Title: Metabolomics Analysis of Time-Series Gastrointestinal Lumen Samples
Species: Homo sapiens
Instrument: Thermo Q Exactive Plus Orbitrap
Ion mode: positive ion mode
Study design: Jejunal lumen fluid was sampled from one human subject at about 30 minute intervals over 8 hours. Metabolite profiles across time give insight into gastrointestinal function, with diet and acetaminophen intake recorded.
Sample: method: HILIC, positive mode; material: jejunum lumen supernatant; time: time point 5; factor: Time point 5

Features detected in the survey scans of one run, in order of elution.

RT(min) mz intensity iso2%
0.05 61.0399 5.9e5 -
0.06 88.1122 8.3e5 -
0.06 214.0311 5.6e5 -
0.06 214.1511 2.7e5 -
0.07 92.0370 2.3e5 -
0.08 60.0447 8.5e5 -
0.09 88.1122 8.8e5 -
0.11 95.0493 4.1e5 -
0.12 88.1122 9.2e5 -
0.12 124.0870 2.4e5 -
0.15 60.0447 8.6e5 -
0.15 198.1771 2.3e5 -
0.16 77.0385 1.7e6 -
0.16 88.1122 8.5e5 -
0.16 214.0332 6.0e5 -
0.16 89.0597 1.8e5 -
0.16 60.0447 8.5e5 -
0.18 102.1280 1.5e6 -
0.18 214.1479 6.4e5 -
0.18 89.0598 1.9e5 -
0.19 123.0999 9.1e5 -
0.20 61.0399 4.9e5 -
0.20 214.0294 4.4e5 -
0.21 72.0809 1.8e5 -
0.22 88.1122 8.8e5 -
0.22 198.1814 2.2e5 -
0.22 92.0370 3.2e5 -
0.23 60.0447 9.0e5 -
0.23 77.0387 1.5e6 -
0.24 124.0871 2.7e5 -
0.25 114.0916 4.3e5 -
0.26 84.0638 3.0e5 -
0.27 60.0447 8.5e5 -
0.28 77.0386 1.6e6 -
0.28 124.0871 2.8e5 -
0.29 214.0294 4.5e5 -
0.29 142.0040 2.1e5 -
0.32 77.0386 1.8e6 -
0.32 198.1771 2.2e5 -
0.34 123.1003 7.6e5 -
0.35 61.0399 7.2e5 -
0.35 214.1496 5.2e5 -
0.35 84.0639 2.8e5 -
0.36 72.0809 2.0e5 -
0.36 124.0871 2.6e5 -
0.38 214.1451 4.9e5 -
0.38 77.0386 1.8e6 -
0.40 102.1279 1.5e6 -
0.43 118.0655 2.5e6 -
0.43 142.0039 1.8e5 -
0.44 60.0447 8.7e5 -
0.44 123.0999 8.6e5 -
0.45 77.0386 1.8e6 -
0.45 88.1122 9.0e5 -
0.46 214.1482 5.9e5 -
0.47 214.0296 4.1e5 -
0.47 101.0792 6.5e5 -
0.48 60.0447 9.0e5 -
0.48 92.0371 4.4e5 -
0.49 79.0213 2.6e5 -
0.50 88.1122 8.7e5 -
0.50 60.0447 8.0e5 -
0.50 214.1442 4.0e5 -
0.50 197.1682 1.9e5 -
0.51 60.0447 8.4e5 -
0.51 61.0399 6.1e5 -
0.54 61.0399 5.3e5 -
0.54 60.0447 8.6e5 -
0.54 123.1004 6.6e5 15
0.55 77.0386 1.8e6 -
0.55 214.1454 6.3e5 -
0.56 60.0447 8.7e5 -
0.56 118.0655 2.2e6 -
0.56 88.1122 8.6e5 -
0.56 214.0352 5.8e5 -
0.57 102.1279 1.5e6 -
0.58 101.0792 6.4e5 -
0.60 60.0447 8.6e5 -
0.60 124.0872 3.2e5 -
0.60 102.1280 1.3e6 -
0.61 88.1122 8.5e5 -
0.61 214.1484 6.2e5 -
0.61 77.0387 1.9e6 -
0.61 100.0777 2.1e5 -
0.62 214.0315 5.9e5 -
0.62 61.0399 5.8e5 -
0.63 74.0965 2.4e6 -
0.63 77.0386 1.8e6 -
0.63 88.1122 9.1e5 -
0.63 60.0447 7.5e5 -
0.64 123.1000 9.2e5 -
0.64 214.0351 4.6e5 -
0.65 77.0386 1.6e6 -
0.65 84.0639 3.0e5 -
0.66 214.1452 5.8e5 -
0.67 101.0792 6.4e5 -
0.67 72.0809 2.2e5 -
0.67 88.1122 8.6e5 -
0.68 60.0447 8.7e5 -
0.69 214.1448 5.0e5 -
0.69 142.0040 2.1e5 -
0.71 198.1779 2.2e5 -
0.71 60.0447 8.1e5 -
0.71 61.0399 5.6e5 -
0.72 214.1472 5.5e5 -
0.73 123.0999 8.4e5 -
0.74 88.1122 8.7e5 -
0.74 101.0792 6.2e5 -
0.74 61.0399 5.7e5 -
0.75 77.0387 1.8e6 -
0.75 214.0319 6.2e5 -
0.75 214.1496 5.4e5 -
0.77 214.0358 3.8e5 -
0.77 60.0447 8.7e5 -
0.78 214.0295 4.3e5 -
0.79 88.1122 8.8e5 -
0.80 214.1504 4.1e5 -
0.81 214.1443 4.3e5 -
0.81 60.0447 9.9e5 -
0.85 77.0387 1.7e6 -
0.87 74.0966 2.4e6 -
0.87 491.2930 7.4e5 -
0.87 536.3511 3.1e5 -
0.88 124.0872 3.9e5 -
0.88 84.0639 2.8e5 -
0.89 74.0966 2.4e6 -
0.89 214.1449 5.4e5 -
0.89 123.1003 7.9e5 -
0.89 102.1279 1.3e6 -
0.91 60.0447 8.9e5 -
0.91 123.1000 8.8e5 -
0.91 101.0794 6.2e5 -
0.91 61.0399 6.0e5 -
0.92 60.0447 8.0e5 -
0.93 758.2235 1.9e5 -
0.94 684.2044 2.4e5 35
0.94 647.4603 8.9e5 8
0.94 610.1856 8.1e5 35
0.94 101.0793 6.2e5 -
0.94 685.4368 2.9e5 -
0.94 73.7154 2.3e5 -
0.95 78.7217 2.1e5 -
0.95 694.4975 1.9e5 -
0.95 88.1123 7.9e5 -
0.95 214.1503 4.7e5 -
0.96 419.3164 6.6e5 -
0.96 371.3166 4.9e5 -
0.96 518.3700 4.3e5 -
0.96 464.3745 4.0e5 -
0.96 447.3480 3.3e5 -
0.96 546.4011 2.7e5 -
0.96 391.2852 4.6e5 -
0.96 436.3429 3.2e5 -
0.96 416.3741 3.0e5 -
0.96 531.4094 2.1e5 -
0.98 432.3693 6.0e5 -
0.98 283.2639 3.5e5 -
0.98 314.3060 3.5e5 -
0.98 308.2074 3.1e5 -
0.98 336.2387 2.9e5 -
0.98 328.3218 2.2e5 -
0.98 311.2952 2.1e5 -
0.98 291.1809 2.0e5 -
0.98 273.2068 1.9e5 -
0.99 269.2482 1.0e6 -
0.99 279.1597 7.4e5 -
0.99 241.2167 7.0e5 -
0.99 255.2323 6.2e5 -
0.99 286.2747 4.9e5 -
0.99 149.0237 4.7e5 -
0.99 324.2177 4.3e5 -
0.99 300.2905 3.2e5 -
0.99 336.2755 2.1e5 -
0.99 306.2645 1.9e5 -
0.99 219.1959 1.7e6 -
0.99 236.2226 1.3e6 -
0.99 227.2011 9.2e5 -
0.99 290.1969 7.4e5 -
0.99 273.1704 6.9e5 -
0.99 293.2483 5.7e5 -
0.99 278.0701 4.8e5 -
0.99 318.2284 4.8e5 -
0.99 115.0756 3.3e5 -
0.99 272.2591 3.2e5 -
0.99 258.2436 3.2e5 -
0.99 244.2280 2.6e5 -
0.99 308.2592 2.5e5 -
0.99 338.3064 1.9e5 -
1.00 267.1727 1.6e6 -
1.00 304.1762 7.3e5 -
1.00 98.9844 4.5e5 -
1.00 213.1855 3.5e5 -
1.00 304.2127 3.5e5 -
1.00 92.0371 3.2e5 -
1.00 342.2645 1.9e5 -
1.01 292.1762 1.5e6 -
1.01 307.2275 9.9e5 -
1.01 352.2855 9.2e5 -
1.01 324.2541 8.1e5 -
1.01 289.2169 5.2e5 -
1.01 215.1280 4.4e5 -
1.01 320.2076 3.7e5 -
1.01 265.2170 3.3e5 -
1.01 237.1856 2.9e5 -
1.01 113.0600 2.6e5 -
1.01 336.2905 2.6e5 -
1.01 273.2218 2.2e5 -
1.01 327.0091 2.0e5 -
1.01 348.2023 1.9e5 -
1.01 310.2748 1.8e5 -
1.02 306.3010 2.4e6 -
1.02 334.3324 7.3e5 -
1.02 278.1606 6.4e5 -
1.02 291.2325 5.5e5 -
1.02 265.1046 2.4e5 -
1.02 201.1125 2.3e5 -
1.02 223.1696 2.3e5 -
1.02 253.1807 2.2e5 -
1.02 272.2228 2.1e5 -
1.02 329.0059 2.0e5 -
1.02 241.1802 1.9e5 -
1.03 289.2744 1.7e6 -
1.03 248.1498 6.9e5 -
1.03 275.2587 6.1e5 -
1.03 277.1289 4.5e5 -
1.03 123.1171 4.4e5 -
1.03 326.2333 4.0e5 -
1.03 291.1960 4.0e5 -
1.03 354.2645 3.2e5 -
1.03 322.1868 3.0e5 -
1.03 380.1169 3.0e5 -
1.03 258.2072 2.5e5 -
1.03 169.1227 2.5e5 -
1.03 230.1757 2.4e5 -
1.03 320.3168 2.4e5 -
1.03 213.1489 2.3e5 -
1.03 294.1556 1.9e5 -
1.03 276.1812 1.8e5 -
1.03 105.0450 1.8e5 -
1.04 107.0705 1.1e6 -
1.04 675.6773 5.4e5 -
1.04 209.1780 4.2e5 -
1.04 261.2431 4.1e5 -
1.04 350.3274 3.8e5 -
1.04 254.2121 3.7e5 -
1.04 320.2439 3.3e5 -
1.04 171.1018 3.1e5 -
1.04 422.3849 3.0e5 -
1.04 326.2697 2.9e5 -
1.04 163.1483 2.9e5 -
1.04 107.0858 2.6e5 -
1.04 227.1645 2.0e5 -
1.04 111.0807 1.9e5 -
1.04 370.2960 2.3e6 -
1.04 208.1702 1.6e6 -
1.04 209.1542 1.3e6 -
1.04 408.3092 5.7e5 -
1.04 249.2065 5.5e5 -
1.04 191.1434 5.3e5 -
1.04 89.0599 5.1e5 -
1.04 278.2696 4.8e5 -
1.04 269.2095 4.7e5 -
1.04 173.1330 4.5e5 -
1.04 336.3267 4.0e5 -
1.04 398.3273 3.6e5 -
1.04 95.0857 3.3e5 -
1.04 408.3691 3.0e5 -
1.04 142.0978 2.8e5 -
1.04 61.8055 2.7e5 -
1.04 211.1700 2.6e5 -
1.04 81.0700 2.6e5 -
1.04 417.3694 2.6e5 -
1.04 170.1543 2.4e5 -
1.04 181.1591 2.1e5 -
1.04 310.3111 2.1e5 -
1.04 91.0544 2.0e5 -
1.04 227.1280 1.9e5 -
1.04 97.0650 1.9e5 -
1.04 61.8065 1.9e5 -
1.04 193.1592 1.8e5 -
1.05 414.3222 2.4e6 -
1.05 192.1387 1.1e6 -
1.05 60.0447 8.6e5 -
1.05 354.3374 7.6e5 -
1.05 284.2955 6.0e5 -
1.05 95.0493 4.2e5 -
1.05 403.3540 3.8e5 -
1.05 200.1650 3.2e5 -
1.05 202.1442 3.1e5 -
1.05 233.2119 3.1e5 -
1.05 167.1071 2.9e5 -
1.05 288.2540 2.9e5 -
1.05 198.1492 2.5e5 -
1.05 185.1176 2.3e5 -
1.05 322.2959 1.8e5 -
1.06 102.1279 1.2e6 -
1.06 256.2640 9.0e5 -
1.06 239.1284 7.8e5 -
1.06 305.2118 7.6e5 -
1.06 336.3115 7.5e5 -
1.06 163.0757 5.8e5 -
1.06 452.3954 5.1e5 -
1.06 323.2224 5.1e5 -
1.06 466.4112 4.8e5 -
1.06 399.3952 4.2e5 -
1.06 345.2046 3.9e5 -
1.06 216.1600 3.2e5 -
1.06 284.1863 3.0e5 -
1.06 306.1918 3.0e5 -
1.06 380.3378 2.2e5 -
1.06 123.0807 2.0e5 -
1.06 442.3534 2.0e5 -
1.06 321.2070 1.8e5 -
1.07 368.2802 2.4e6 -
1.07 340.2490 1.4e6 -
1.07 458.3486 1.3e6 -
1.07 375.3225 9.4e5 -
1.07 217.1075 9.0e5 -
1.07 332.2803 8.7e5 -
1.07 170.1179 4.2e5 -
1.07 191.1798 4.2e5 -
1.07 172.1336 4.0e5 -
1.07 219.1957 4.0e5 -
1.07 234.1340 3.4e5 -
1.07 153.0913 3.0e5 -
1.07 188.1285 2.5e5 -
1.07 135.1171 2.1e5 -
1.07 293.1964 2.0e5 -
1.07 334.2232 1.9e5 -
1.07 360.3117 3.9e5 -
1.07 424.3642 2.0e5 -
1.07 262.1655 2.0e5 -
1.07 274.1443 2.0e5 -
1.07 279.1807 1.9e5 -
1.08 354.1014 1.7e6 -
1.08 136.0218 8.9e5 -
1.08 298.2749 7.4e5 -
1.08 235.1546 7.1e5 -
1.08 343.3326 5.9e5 -
1.08 376.3067 5.4e5 -
1.08 101.0600 5.0e5 -
1.08 496.4218 4.6e5 -
1.08 510.4375 3.9e5 -
1.08 252.1810 3.2e5 -
1.08 225.1488 2.0e5 -
1.08 280.2128 1.9e5 -
1.09 422.3749 8.3e5 -
1.09 502.3749 6.7e5 -
1.09 200.2014 4.2e5 -
1.09 217.1626 4.1e5 -
1.09 280.2641 4.0e5 -
1.09 221.1389 3.6e5 -
1.09 238.1656 2.6e5 -
1.10 102.1279 1.2e6 -
1.10 554.4636 3.0e5 -
1.10 420.3330 2.5e5 -
1.10 235.1910 2.0e5 -
1.10 285.2543 2.0e5 -
1.11 257.2229 9.3e5 -
1.11 131.1069 7.9e5 -
1.11 73.0649 6.4e5 -
1.11 252.2176 6.2e5 -
1.11 540.4476 4.8e5 -
1.11 180.1022 4.6e5 -
1.11 256.2278 3.0e5 -
1.11 186.1857 1.9e5 -
1.11 270.2434 1.9e5 -
1.12 224.1861 1.6e6 -
1.12 149.0601 5.4e5 -
1.12 172.1700 5.1e5 -
1.12 124.0872 4.7e5 -
1.12 211.0972 4.6e5 -
1.12 262.0744 3.9e5 -
1.12 240.1809 3.8e5 -
1.12 242.2120 3.0e5 -
1.12 546.4011 2.1e5 -
1.12 211.1337 1.8e5 -
1.12 180.1598 5.0e5 -
1.12 243.2073 3.6e5 -
1.12 598.4894 2.6e5 -
1.12 330.2646 2.6e5 -
1.13 273.2543 2.2e6 -
1.13 74.0966 2.2e6 -
1.13 212.0203 4.1e5 -
1.13 584.4743 3.5e5 -
1.13 250.1787 2.4e5 -
1.13 460.2703 2.2e5 -
1.13 113.0599 2.1e5 -
1.13 193.1593 1.9e5 -
1.14 229.1920 3.7e5 -
1.14 357.2788 2.2e5 -
1.14 284.2075 2.0e5 -
1.14 214.1459 5.6e5 -
1.14 300.2177 2.6e5 -
1.14 334.2027 2.4e5 -
1.15 259.2387 7.8e5 -
1.15 171.1495 7.5e5 -
1.15 149.1176 5.9e5 -
1.15 102.0916 5.6e5 -
1.15 432.2390 3.3e5 -
